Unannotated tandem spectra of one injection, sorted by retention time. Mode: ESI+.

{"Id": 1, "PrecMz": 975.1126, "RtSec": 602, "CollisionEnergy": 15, "mz": [261.135,353.070,545.335,700.304,781.606,814.032,822.547,823.298,856.273,895.062,905.042,906.970,914.322,918.955,933.833,934.135,937.657,949.052,963.115,965.065,972.327,972.603], "intensity": [34,93,38,48,44,48,40,76,33,38,43,67,52,36,45,100,41,56,37,55,44,33]}

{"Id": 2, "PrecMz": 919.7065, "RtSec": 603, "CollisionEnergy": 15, "mz": [578.880,684.711,686.885,696.836,711.593,714.126,719.870,724.403,725.364,741.058,769.959,787.646,793.491,794.391,813.429,879.320,880.008,883.772,900.648,901.672,907.904,913.444], "intensity": [52,47,53,70,52,69,74,47,51,100,68,76,57,56,56,61,54,46,91,46,77,48]}

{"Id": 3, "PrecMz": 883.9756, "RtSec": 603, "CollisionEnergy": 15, "mz": [120.081,519.483,534.209,606.849,662.980,686.337,747.776,748.624,784.070,791.701,795.821,798.831,820.837,823.452,829.108,834.437,835.915,842.175,844.816,853.010,853.761,879.609], "intensity": [100,52,43,39,42,36,37,36,42,39,54,46,49,41,36,45,36,39,36,60,39,47]}

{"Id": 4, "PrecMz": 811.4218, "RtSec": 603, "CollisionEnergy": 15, "mz": [120.082,136.076,206.150,559.765,568.972,569.339,588.460,608.821,618.882,625.008,657.107,683.390,683.405,722.177,750.414,761.400,765.937,770.748,776.418,781.014,788.666,801.429], "intensity": [32,29,100,21,24,33,20,49,28,19,29,23,30,24,28,34,25,20,37,66,50,23]}

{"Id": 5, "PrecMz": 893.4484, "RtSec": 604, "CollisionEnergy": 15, "mz": [51.899,84.893,106.123,158.165,305.089,385.784,789.562,805.989,817.448,823.939,850.946,851.074,854.807,860.105,862.608,869.035,869.838,870.548,871.346,878.647,881.402,890.646], "intensity": [53,50,32,49,44,30,78,36,32,51,28,62,29,53,42,42,47,100,53,32,28,59]}

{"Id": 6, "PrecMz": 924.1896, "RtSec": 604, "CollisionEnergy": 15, "mz": [136.077,176.172,277.296,683.382,709.132,733.770,761.668,779.897,794.409,834.151,842.665,851.711,852.853,855.741,857.021,896.933,902.768,903.714,903.816,910.392,910.797,922.682], "intensity": [20,20,100,24,35,17,42,18,27,19,21,24,21,19,26,21,18,21,19,21,28,23]}

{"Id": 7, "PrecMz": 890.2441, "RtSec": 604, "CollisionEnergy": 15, "mz": [120.082,622.861,682.832,708.073,723.765,775.557,779.809,781.083,782.714,797.708,802.114,809.008,817.423,848.230,857.724,860.965,863.111,866.436,871.173,877.059,879.219,888.580], "intensity": [33,36,37,33,29,45,55,52,45,43,52,30,38,36,100,32,41,33,42,62,35,60]}

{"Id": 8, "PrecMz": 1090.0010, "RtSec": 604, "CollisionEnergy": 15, "mz": [129.103,309.673,341.124,720.389,827.829,842.436,847.093,855.114,858.759,866.496,912.506,930.975,941.208,947.894,949.536,991.258,1011.340,1030.577,1035.553,1048.168,1055.524,1064.556], "intensity": [38,59,40,62,87,78,61,48,58,42,44,38,91,39,39,100,54,38,48,63,55,56]}

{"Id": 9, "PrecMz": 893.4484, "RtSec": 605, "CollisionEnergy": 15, "mz": [70.066,110.072,129.103,371.407,519.617,578.586,671.208,761.319,777.113,784.399,793.411,849.379,854.620,862.801,865.278,874.317,879.676,880.960,881.467,881.785,889.572,891.011], "intensity": [45,40,39,93,56,71,41,48,51,39,43,54,83,100,65,38,58,52,54,46,43,44]}

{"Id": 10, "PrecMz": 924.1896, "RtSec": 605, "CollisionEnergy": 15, "mz": [120.080,125.854,728.676,733.577,741.832,749.585,774.851,812.644,846.105,848.811,849.692,853.318,860.071,863.564,865.316,866.288,872.423,899.272,903.251,914.072,916.951,920.924], "intensity": [11,100,38,14,11,16,18,11,11,21,13,15,12,12,12,13,12,26,28,11,35,18]}

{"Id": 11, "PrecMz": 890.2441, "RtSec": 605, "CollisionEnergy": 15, "mz": [120.082,136.080,193.131,284.252,558.268,699.851,735.365,764.818,794.405,797.573,808.677,814.404,837.227,851.769,863.722,866.708,867.545,869.142,870.731,880.470,882.376,886.972], "intensity": [63,30,31,50,35,40,35,40,34,28,45,38,45,100,53,31,33,45,41,35,40,53]}

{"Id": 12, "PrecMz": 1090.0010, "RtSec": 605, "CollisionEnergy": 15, "mz": [585.072,764.420,819.201,844.507,879.646,892.709,914.443,927.016,928.587,931.965,933.489,944.826,957.131,975.128,985.807,994.983,997.763,1000.492,1028.527,1034.222,1073.563,1078.999], "intensity": [30,24,26,32,47,27,21,30,41,27,20,25,79,20,24,24,22,23,27,23,21,100]}

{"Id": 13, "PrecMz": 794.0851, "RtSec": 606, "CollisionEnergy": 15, "mz": [51.943,63.078,75.110,83.014,85.117,94.120,120.082,142.010,186.942,401.429,539.092,554.000,639.549,670.177,717.140,734.196,750.415,760.385,772.681,777.972,779.890,784.280], "intensity": [30,48,27,34,39,41,27,68,44,79,31,46,26,26,29,28,100,54,32,38,82,33]}

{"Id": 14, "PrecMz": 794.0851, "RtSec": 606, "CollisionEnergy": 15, "mz": [91.055,132.082,136.076,365.058,476.824,477.667,482.226,497.308,530.296,585.673,610.602,671.953,688.921,697.031,697.355,699.041,724.720,739.194,774.372,782.264,787.218,788.279], "intensity": [39,31,37,61,30,42,30,32,55,100,46,48,34,66,44,40,58,90,45,68,44,31]}

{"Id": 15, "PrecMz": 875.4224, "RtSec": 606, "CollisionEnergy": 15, "mz": [76.936,99.011,100.046,188.129,284.857,638.724,753.854,792.820,793.429,801.627,802.896,805.945,816.971,822.271,832.536,834.296,841.928,842.087,857.919,863.799,871.292,872.974], "intensity": [26,50,22,25,23,21,18,70,47,29,100,18,28,22,19,78,20,37,23,96,22,31]}

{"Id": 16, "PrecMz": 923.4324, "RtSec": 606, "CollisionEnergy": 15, "mz": [136.076,433.533,536.407,580.321,586.944,649.877,672.888,682.397,719.477,727.839,795.431,796.038,802.146,806.465,822.289,822.585,848.052,902.250,902.378,910.706,914.812,920.546], "intensity": [29,36,28,31,34,28,31,28,68,29,48,40,69,36,70,29,100,78,38,28,77,36]}

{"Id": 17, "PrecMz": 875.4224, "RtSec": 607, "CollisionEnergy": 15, "mz": [86.098,131.051,272.308,375.155,519.379,519.567,613.299,740.282,745.065,799.984,803.180,806.449,808.635,809.408,824.717,837.279,839.331,839.431,859.041,860.376,872.208,873.860], "intensity": [22,23,36,100,21,44,23,22,23,24,44,26,33,32,30,21,30,28,28,38,26,45]}

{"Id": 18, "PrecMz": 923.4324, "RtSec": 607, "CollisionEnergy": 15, "mz": [352.013,694.025,756.952,767.874,770.736,785.429,798.274,818.720,823.594,829.944,837.722,842.012,860.382,862.974,863.447,874.219,875.475,888.237,896.881,906.159,906.479,909.172], "intensity": [43,38,38,58,56,51,55,43,82,51,78,87,44,100,42,39,54,41,55,47,42,92]}

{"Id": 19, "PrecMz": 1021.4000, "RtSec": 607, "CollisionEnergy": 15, "mz": [58.086,59.053,546.910,824.413,851.948,876.200,888.789,891.247,896.436,927.388,937.411,938.396,956.007,961.025,964.927,967.772,982.770,998.438,1001.373,1008.763,1009.923,1014.232], "intensity": [82,73,65,59,96,78,95,75,53,72,63,70,76,100,81,70,67,61,87,55,59,53]}

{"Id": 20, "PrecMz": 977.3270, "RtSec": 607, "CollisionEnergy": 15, "mz": [233.881,319.957,378.738,677.969,689.358,788.655,827.877,851.436,854.760,858.310,872.506,902.989,922.677,925.719,926.719,929.588,934.487,944.358,958.872,959.944,973.862,975.343], "intensity": [29,100,24,24,20,27,26,25,33,32,22,23,22,22,34,30,19,20,23,45,22,24]}

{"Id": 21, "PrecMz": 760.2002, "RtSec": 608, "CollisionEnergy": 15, "mz": [120.080,136.077,187.147,241.896,263.984,288.259,311.145,394.821,483.341,510.234,542.009,554.820,599.941,629.274,647.379,692.884,693.404,695.135,703.140,706.346,754.872,755.034], "intensity": [23,19,22,24,17,100,16,19,16,18,17,24,22,18,16,17,15,26,19,17,32,34]}

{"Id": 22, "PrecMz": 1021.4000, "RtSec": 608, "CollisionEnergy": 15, "mz": [173.822,828.358,841.947,849.437,866.547,903.569,904.035,929.975,941.469,949.907,951.546,955.064,963.733,965.661,967.700,989.283,998.569,1003.449,1012.437,1015.740,1019.544,1021.393], "intensity": [100,37,35,43,34,26,26,34,39,36,29,28,49,49,42,28,39,60,53,28,58,62]}

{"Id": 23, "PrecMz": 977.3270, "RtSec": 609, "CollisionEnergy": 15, "mz": [221.103,265.118,269.111,414.409,543.793,674.807,677.309,685.373,726.954,731.599,738.754,740.892,781.238,791.585,801.052,818.363,864.668,916.531,935.862,941.003,959.488,970.484], "intensity": [42,42,47,35,25,32,41,26,60,40,36,25,61,58,34,100,27,57,36,30,29,25]}

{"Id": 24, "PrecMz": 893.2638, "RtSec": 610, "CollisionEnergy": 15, "mz": [115.129,212.058,223.019,717.550,729.650,762.189,764.400,794.386,806.690,809.057,851.405,852.177,854.868,862.267,863.643,877.668,877.999,883.528,884.000,885.878,885.934,888.617], "intensity": [60,34,27,24,22,69,22,22,43,21,22,43,26,100,90,35,32,35,39,21,21,29]}

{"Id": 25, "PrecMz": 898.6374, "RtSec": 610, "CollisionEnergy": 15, "mz": [190.860,237.138,348.140,391.208,441.045,611.043,666.770,705.213,731.280,741.325,744.970,774.628,789.560,798.415,802.648,805.886,818.077,840.560,846.856,859.263,862.727,866.444], "intensity": [82,26,38,31,38,68,26,28,29,25,28,100,41,24,37,25,26,45,35,39,40,36]}

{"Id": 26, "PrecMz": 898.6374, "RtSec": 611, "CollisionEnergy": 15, "mz": [72.044,86.096,129.104,302.157,619.101,727.042,758.937,761.010,766.167,803.453,808.846,825.818,849.768,859.622,874.389,885.058,890.092,890.793,892.115,892.412,896.197,896.346], "intensity": [67,52,44,63,42,78,62,53,49,83,68,54,79,90,72,69,100,89,45,60,77,85]}

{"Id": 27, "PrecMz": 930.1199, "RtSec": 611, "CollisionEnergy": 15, "mz": [159.093,166.066,193.090,697.177,712.894,722.089,753.031,769.217,778.948,780.072,817.440,829.921,840.067,861.584,876.230,893.469,901.461,907.755,910.040,916.397,917.093,922.151], "intensity": [23,23,23,33,24,42,30,21,33,26,26,35,28,27,25,36,40,42,53,100,40,29]}

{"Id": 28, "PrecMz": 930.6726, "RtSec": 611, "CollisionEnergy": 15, "mz": [105.032,309.898,335.822,517.158,787.077,809.829,824.711,838.745,849.982,857.867,869.517,887.827,890.141,891.087,894.552,900.073,908.740,909.914,910.467,913.025,915.821,924.396], "intensity": [49,30,45,48,28,34,35,36,31,36,27,100,30,82,53,32,77,65,98,52,34,27]}

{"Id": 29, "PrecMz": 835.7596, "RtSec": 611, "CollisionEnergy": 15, "mz": [136.076,213.111,222.824,254.873,351.709,397.258,403.157,613.720,701.768,701.863,707.014,725.320,726.685,753.533,771.276,773.712,785.406,786.656,796.046,811.796,827.825,830.464], "intensity": [10,9,9,100,8,8,8,10,16,13,18,10,8,26,8,8,21,11,21,17,8,67]}

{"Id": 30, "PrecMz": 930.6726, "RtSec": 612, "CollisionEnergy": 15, "mz": [617.923,731.581,775.822,800.377,811.852,813.102,817.190,824.755,842.835,843.204,864.653,864.883,868.211,870.116,873.477,877.429,886.458,889.799,897.476,907.844,911.094,918.253], "intensity": [22,27,30,27,24,67,26,22,28,47,22,37,27,23,30,53,41,28,24,26,100,23]}

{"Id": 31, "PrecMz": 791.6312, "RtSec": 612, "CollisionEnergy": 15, "mz": [104.054,159.115,242.185,407.228,411.242,459.192,525.050,583.522,602.619,631.403,638.605,647.673,692.906,709.072,716.381,718.293,719.203,731.657,735.382,741.908,767.414,783.781], "intensity": [21,17,17,20,18,100,23,16,15,26,37,31,16,17,18,27,42,19,18,16,23,38]}

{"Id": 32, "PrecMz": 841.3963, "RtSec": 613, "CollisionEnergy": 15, "mz": [73.942,99.073,149.820,248.021,429.192,655.677,696.221,726.469,731.728,735.885,736.945,777.983,803.552,806.007,809.073,816.222,816.539,816.730,818.471,819.810,829.718,836.757], "intensity": [30,19,100,20,48,22,22,42,26,30,67,19,29,29,23,34,52,33,64,20,42,62]}

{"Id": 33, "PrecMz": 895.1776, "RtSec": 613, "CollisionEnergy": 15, "mz": [102.057,120.083,691.049,724.191,729.714,733.113,757.210,765.853,779.907,803.535,811.292,813.782,815.760,834.235,846.407,846.448,854.272,857.115,857.256,890.795,891.201,892.969], "intensity": [51,57,42,50,73,54,82,84,54,53,68,50,57,84,57,100,63,52,94,75,54,48]}

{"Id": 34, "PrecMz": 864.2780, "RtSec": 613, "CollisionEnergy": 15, "mz": [87.056,143.084,434.812,581.346,584.132,637.181,676.735,707.100,737.902,747.070,758.198,781.760,797.528,804.793,816.140,818.290,819.571,824.225,824.273,838.528,839.734,862.488], "intensity": [35,47,37,40,96,34,53,99,42,38,42,100,62,37,40,60,59,37,55,56,68,59]}

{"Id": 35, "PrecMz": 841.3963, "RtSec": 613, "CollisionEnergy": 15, "mz": [169.185,229.057,389.197,493.273,516.194,523.820,546.274,580.540,675.108,699.197,735.863,769.819,771.834,801.226,805.319,812.623,814.786,820.989,822.014,828.753,831.894,832.281], "intensity": [31,100,20,35,19,22,22,21,19,22,32,30,50,28,20,35,22,18,27,26,46,27]}

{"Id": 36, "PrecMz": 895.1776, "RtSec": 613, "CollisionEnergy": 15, "mz": [86.098,119.052,159.093,570.831,690.597,690.740,691.372,716.331,727.364,731.091,741.737,775.457,794.703,810.433,824.739,833.421,839.422,867.837,882.578,882.642,885.405,887.596], "intensity": [41,32,43,60,28,27,27,43,34,33,60,36,54,29,37,27,28,31,100,29,100,36]}

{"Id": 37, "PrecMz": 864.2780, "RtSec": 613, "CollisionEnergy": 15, "mz": [70.066,120.083,129.107,159.094,401.718,541.973,558.367,627.881,642.114,712.560,738.683,739.268,771.410,776.907,777.607,779.798,795.687,816.719,844.017,845.982,847.909,850.506], "intensity": [84,94,51,55,38,87,44,100,45,50,42,38,47,60,45,53,38,54,41,75,49,36]}

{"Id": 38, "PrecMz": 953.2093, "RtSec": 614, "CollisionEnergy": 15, "mz": [51.075,89.113,388.301,857.371,860.371,865.576,869.853,879.171,881.788,889.638,902.111,904.430,924.323,929.119,932.107,932.304,934.266,934.896,942.990,943.413,947.523,948.278], "intensity": [35,48,96,100,54,63,31,58,37,37,66,36,46,86,40,33,43,41,45,45,53,67]}

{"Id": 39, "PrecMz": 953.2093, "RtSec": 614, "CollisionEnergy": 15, "mz": [163.803,445.508,494.896,619.578,674.051,787.440,789.169,791.184,829.998,836.231,871.238,880.456,902.842,911.991,914.393,926.563,929.430,931.900,934.485,944.529,944.971,948.383], "intensity": [96,100,37,31,46,50,42,30,59,32,82,30,90,36,32,41,31,41,49,32,65,42]}

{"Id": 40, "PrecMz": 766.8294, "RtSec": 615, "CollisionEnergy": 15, "mz": [86.096,113.059,120.082,130.050,136.076,265.094,280.708,324.177,375.320,432.683,511.266,532.474,556.752,558.363,578.317,653.829,689.390,693.396,718.411,723.876,749.075,759.387], "intensity": [7,9,10,6,7,8,100,7,30,7,19,16,9,14,6,7,9,14,7,17,7,8]}

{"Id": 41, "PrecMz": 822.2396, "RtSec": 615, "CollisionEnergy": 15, "mz": [57.989,68.077,122.971,141.971,186.090,455.069,483.875,673.114,702.032,723.031,757.047,758.809,778.758,780.204,789.261,797.514,803.509,810.195,810.527,811.321,812.797,817.750], "intensity": [59,53,53,57,44,29,49,65,27,43,30,84,100,33,45,34,45,35,48,36,72,36]}

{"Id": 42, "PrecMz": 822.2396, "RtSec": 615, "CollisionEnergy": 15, "mz": [120.081,141.105,175.117,195.828,215.858,221.062,242.293,319.188,394.679,480.237,654.818,689.132,699.348,713.986,731.918,751.615,756.176,758.865,767.037,781.984,782.345,819.122], "intensity": [25,18,21,22,89,32,27,18,18,34,100,27,18,32,23,24,25,18,19,36,38,21]}

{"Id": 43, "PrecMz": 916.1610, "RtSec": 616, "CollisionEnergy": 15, "mz": [53.004,58.908,116.976,117.020,322.652,808.055,815.361,820.865,849.234,850.697,867.957,876.636,887.306,895.299,896.847,897.135,897.451,900.084,908.730,908.839,912.056,912.889], "intensity": [27,37,72,78,28,75,55,30,35,32,32,29,59,100,32,29,44,24,51,40,89,40]}

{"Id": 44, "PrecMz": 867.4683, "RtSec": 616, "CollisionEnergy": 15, "mz": [71.915,107.852,110.065,203.123,317.374,329.817,364.681,691.837,736.723,772.898,781.458,810.289,839.571,840.444,841.546,842.797,843.833,846.183,853.532,860.352,860.600,861.493], "intensity": [76,35,26,22,30,22,30,45,27,34,56,64,67,42,49,99,38,100,93,64,35,36]}

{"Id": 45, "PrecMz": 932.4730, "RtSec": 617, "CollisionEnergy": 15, "mz": [801.452,822.929,826.304,832.304,854.579,858.459,858.823,859.337,860.057,864.310,867.401,871.152,883.551,891.632,898.390,909.461,913.360,915.310,917.528,927.783,930.134,930.755], "intensity": [62,41,56,49,60,56,88,98,64,47,82,100,43,52,37,50,39,39,37,58,51,38]}

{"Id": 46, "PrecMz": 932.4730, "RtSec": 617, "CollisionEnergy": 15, "mz": [84.080,418.664,427.434,446.196,587.817,605.838,624.667,740.697,741.088,776.376,779.913,814.933,826.331,837.696,858.069,876.221,882.366,883.291,894.163,903.195,906.133,927.904], "intensity": [29,100,38,32,30,40,59,36,53,29,70,96,44,35,58,73,33,35,45,35,31,41]}

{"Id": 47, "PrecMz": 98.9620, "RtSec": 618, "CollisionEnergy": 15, "mz": [55.057,60.909,61.907,61.981,63.987,65.941,69.905,70.986,70.992,71.877,72.975,74.079,81.915,90.089,94.887], "intensity": [37,14,53,31,11,33,14,10,20,34,100,30,38,14,9]}

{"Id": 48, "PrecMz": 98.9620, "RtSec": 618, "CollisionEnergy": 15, "mz": [54.361,89.963], "intensity": [72,100]}

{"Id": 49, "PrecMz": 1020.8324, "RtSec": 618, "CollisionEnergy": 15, "mz": [65.039,301.799,858.755,872.974,873.138,914.382,928.734,929.580,939.669,944.257,946.342,953.583,953.879,956.031,960.140,962.031,980.614,986.013,990.081,992.658,1003.748,1017.451], "intensity": [36,35,40,73,83,36,62,73,39,38,57,46,68,40,45,43,56,68,100,60,40,36]}

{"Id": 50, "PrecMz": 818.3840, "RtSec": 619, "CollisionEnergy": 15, "mz": [84.081,120.080,129.105,201.106,269.059,373.081,435.262,486.379,657.326,658.833,694.608,704.449,710.938,727.178,734.054,740.237,744.790,753.193,782.949,788.208,792.393,795.931], "intensity": [27,22,19,21,25,100,29,20,20,20,26,61,28,19,54,28,37,55,31,66,28,31]}

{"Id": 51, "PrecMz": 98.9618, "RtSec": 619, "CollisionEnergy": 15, "mz": [79.337], "intensity": [100]}

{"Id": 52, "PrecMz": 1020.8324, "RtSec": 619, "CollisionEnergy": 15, "mz": [238.737,266.042,366.230,644.730,699.740,706.225,751.192,843.794,867.056,876.924,877.248,913.682,928.962,941.794,963.388,986.984,1000.715,1004.367,1005.057,1006.543,1011.939,1014.419], "intensity": [100,26,19,45,47,26,25,20,20,36,32,38,30,20,22,20,21,23,28,36,42,31]}

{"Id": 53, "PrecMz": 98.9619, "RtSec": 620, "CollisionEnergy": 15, "mz": [50.958,51.992,60.035,64.045,66.940,71.000,78.941,83.019,86.954,87.971,90.043,96.986], "intensity": [70,23,36,33,22,18,8,100,19,13,16,52]}

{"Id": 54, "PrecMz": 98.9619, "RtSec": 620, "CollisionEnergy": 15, "mz": [99.358], "intensity": [100]}

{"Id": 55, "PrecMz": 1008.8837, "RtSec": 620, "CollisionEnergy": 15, "mz": [833.392,855.369,858.851,873.794,877.370,881.216,882.155,905.301,916.173,917.047,926.124,928.083,938.702,956.253,960.365,977.250,978.388,978.841,987.643,995.277,1003.602,1004.397], "intensity": [85,28,90,42,28,50,43,30,47,100,40,44,45,30,33,29,33,28,29,50,31,28]}

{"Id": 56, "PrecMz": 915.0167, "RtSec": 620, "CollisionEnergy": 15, "mz": [98.967,143.866,158.086,247.850,408.798,538.254,635.329,701.785,750.717,782.154,793.344,802.394,807.573,834.915,845.706,845.826,852.858,872.362,895.473,905.088,905.138,912.738], "intensity": [28,31,30,30,100,31,37,29,33,44,29,41,30,30,64,39,26,66,48,31,35,73]}

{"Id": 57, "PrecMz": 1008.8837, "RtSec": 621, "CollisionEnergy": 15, "mz": [536.938,699.570,709.759,755.580,767.018,791.360,800.477,803.162,813.934,832.971,848.009,895.258,899.841,923.487,938.804,952.353,956.656,962.952,964.113,984.943,987.249,993.667], "intensity": [100,64,53,50,77,37,47,90,38,56,54,34,39,34,35,46,51,57,61,81,53,61]}

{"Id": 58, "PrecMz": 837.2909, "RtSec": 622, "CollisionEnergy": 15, "mz": [81.110,83.998,94.100,115.015,158.155,226.202,406.069,729.299,732.498,748.432,757.932,765.640,769.128,770.007,776.043,779.937,782.835,787.079,823.620,823.802,825.451,831.327], "intensity": [47,55,100,69,48,62,25,70,46,50,31,96,72,39,29,27,57,32,36,36,29,42]}

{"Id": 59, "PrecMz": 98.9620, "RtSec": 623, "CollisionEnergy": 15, "mz": [56.001,62.021,66.908,69.023,71.932,73.009,81.032,81.038,84.958,88.058,89.884,93.888,94.005], "intensity": [15,100,14,13,60,67,18,15,13,36,16,24,10]}

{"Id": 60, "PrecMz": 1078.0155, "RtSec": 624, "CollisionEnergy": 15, "mz": [915.963,920.619,930.148,935.328,963.855,971.613,976.236,985.205,993.876,1002.937,1015.858,1020.346,1021.993,1027.874,1036.365,1037.172,1040.881,1043.951,1053.258,1060.468,1066.061,1067.756], "intensity": [59,66,59,51,60,62,85,82,54,63,76,52,63,53,60,89,71,81,51,67,58,100]}

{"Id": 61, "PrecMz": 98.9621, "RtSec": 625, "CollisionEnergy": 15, "mz": [74.546,76.911,95.873], "intensity": [14,100,12]}

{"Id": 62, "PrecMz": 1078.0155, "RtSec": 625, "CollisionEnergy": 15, "mz": [120.083,200.147,292.135,357.245,594.267,648.329,706.252,753.220,784.412,793.380,829.123,891.671,946.214,958.766,976.082,986.490,1001.298,1035.250,1059.464,1064.444,1072.815,1075.167], "intensity": [60,41,49,51,48,39,38,41,45,62,40,60,51,38,50,59,100,39,97,41,52,48]}

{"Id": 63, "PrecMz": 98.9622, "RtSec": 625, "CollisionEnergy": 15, "mz": [55.049,57.053,57.078,57.917,57.995,58.898,63.986,68.878,71.943,93.064], "intensity": [20,17,21,5,29,100,5,71,11,21]}

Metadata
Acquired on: Waters SYNAPT G2-S
